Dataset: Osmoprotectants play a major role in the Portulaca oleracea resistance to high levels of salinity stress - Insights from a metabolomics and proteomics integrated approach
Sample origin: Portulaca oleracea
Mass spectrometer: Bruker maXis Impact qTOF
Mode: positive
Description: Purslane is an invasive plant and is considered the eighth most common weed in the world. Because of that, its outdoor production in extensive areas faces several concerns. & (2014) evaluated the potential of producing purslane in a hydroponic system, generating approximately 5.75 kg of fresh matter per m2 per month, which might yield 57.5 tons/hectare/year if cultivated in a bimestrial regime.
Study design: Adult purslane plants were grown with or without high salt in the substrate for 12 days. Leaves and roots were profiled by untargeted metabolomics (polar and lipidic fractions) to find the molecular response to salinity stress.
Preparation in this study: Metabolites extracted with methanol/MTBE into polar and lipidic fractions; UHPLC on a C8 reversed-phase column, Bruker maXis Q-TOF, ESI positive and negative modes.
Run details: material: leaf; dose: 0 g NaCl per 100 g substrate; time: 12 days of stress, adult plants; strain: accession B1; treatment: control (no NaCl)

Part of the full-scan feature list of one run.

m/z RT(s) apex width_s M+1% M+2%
922.010 4 7.5e5 1 16 -
1221.991 4 7.0e5 1 - -
1521.972 4 3.4e5 1 - -
622.029 5 5.8e5 1 11 -
335.331 5 1.4e5 1 25 -
293.284 5 1.4e5 1 22 -
321.316 5 1.2e5 1 24 -
307.300 5 1.2e5 1 25 -
291.268 5 9.3e4 2 22 -
295.300 5 8.4e4 1 21 3
323.331 5 4.4e4 1 22 -
349.347 5 3.8e4 1 28 -
363.362 5 3.8e4 1 30 -
287.237 5 2.8e4 1 24 -
333.314 5 2.0e4 2 30 -
347.330 5 1.9e4 2 34 -
315.268 5 1.9e4 1 30 -
331.299 5 1.6e4 2 26 -
361.346 5 1.6e4 1 30 -
375.362 5 1.6e4 1 38 -
305.283 5 1.5e4 4 24 -
447.347 5 1.2e4 2 38 -
301.253 5 1.1e4 2 - -
548.504 5 1.1e4 1 39 -
377.377 5 7.9e3 1 - -
475.414 5 7.7e3 1 - -
359.330 5 7.2e3 1 - -
357.314 5 6.4e3 3 - -
345.315 5 6.4e3 2 - -
389.378 5 6.3e3 1 32 -
379.394 5 6.3e3 1 - -
694.141 5 5.6e3 4 45 -
403.392 5 5.5e3 1 - -
351.360 5 5.3e3 2 - -
405.408 5 5.2e3 1 - -
419.424 5 4.9e3 2 - -
391.393 5 4.4e3 1 - -
310.236 5 4.0e3 4 - -
385.344 5 3.8e3 4 - -
311.294 5 3.6e3 4 - -
289.180 5 3.5e3 5 - -
399.359 5 3.4e3 4 - -
407.424 5 3.4e3 4 - -
427.384 5 2.6e3 1 - -
447.456 5 2.0e3 3 - -
293.175 5 1.5e5 3 19 -
294.206 5 5.8e4 3 22 -
663.453 5 2.9e4 3 49 14
289.252 5 2.1e4 3 26 -
303.268 5 1.9e4 4 28 -
550.628 5 1.7e4 3 - -
317.283 5 1.4e4 4 27 -
680.480 5 1.3e4 3 51 13
391.284 5 1.2e4 2 27 12
310.201 5 1.1e4 4 - -
309.279 5 9.1e3 3 21 -
626.659 5 6.7e3 3 61 16
494.566 5 6.5e3 3 31 -
598.628 5 6.2e3 3 51 -
329.283 5 6.1e3 4 32 -
343.299 5 5.9e3 5 - -
1307.966 5 5.6e3 4 34 -
305.247 5 5.5e3 3 26 -
1557.950 5 4.9e3 3 36 -
337.310 5 4.8e3 3 - -
419.316 5 4.7e3 2 43 -
285.220 5 4.6e3 4 - -
373.346 5 4.1e3 4 - -
337.250 5 4.0e3 2 - -
313.251 5 3.9e3 4 29 -
784.577 5 3.8e3 3 47 -
327.268 5 3.2e3 3 - -
292.155 5 2.8e3 4 - -
570.597 5 2.8e3 2 44 -
328.321 5 2.4e3 2 - -
536.613 5 2.4e3 2 - -
326.197 5 2.2e3 3 - -
296.189 5 2.1e3 3 - -
960.768 5 2.1e3 2 - -
914.730 5 2.1e3 2 - -
322.048 6 3.0e5 2 7 1
522.597 6 1.4e4 3 46 11
608.472 6 1.4e4 2 33 -
696.525 6 1.3e4 2 41 -
652.499 6 1.3e4 2 43 -
368.425 6 1.0e4 2 28 -
354.284 6 8.5e3 2 - -
564.446 6 7.5e3 2 43 -
650.483 6 6.3e3 2 45 -
740.550 6 5.7e3 2 52 -
304.298 6 5.3e3 2 - -
363.312 6 5.2e3 2 41 -
285.334 6 4.9e3 2 - -
694.509 6 4.8e3 2 35 -
606.457 6 4.6e3 2 - -
298.239 6 4.2e3 2 - -
520.420 6 3.6e3 2 42 -
325.201 6 3.6e3 3 - -
299.237 6 3.4e3 3 - -
326.269 6 3.3e3 2 - -
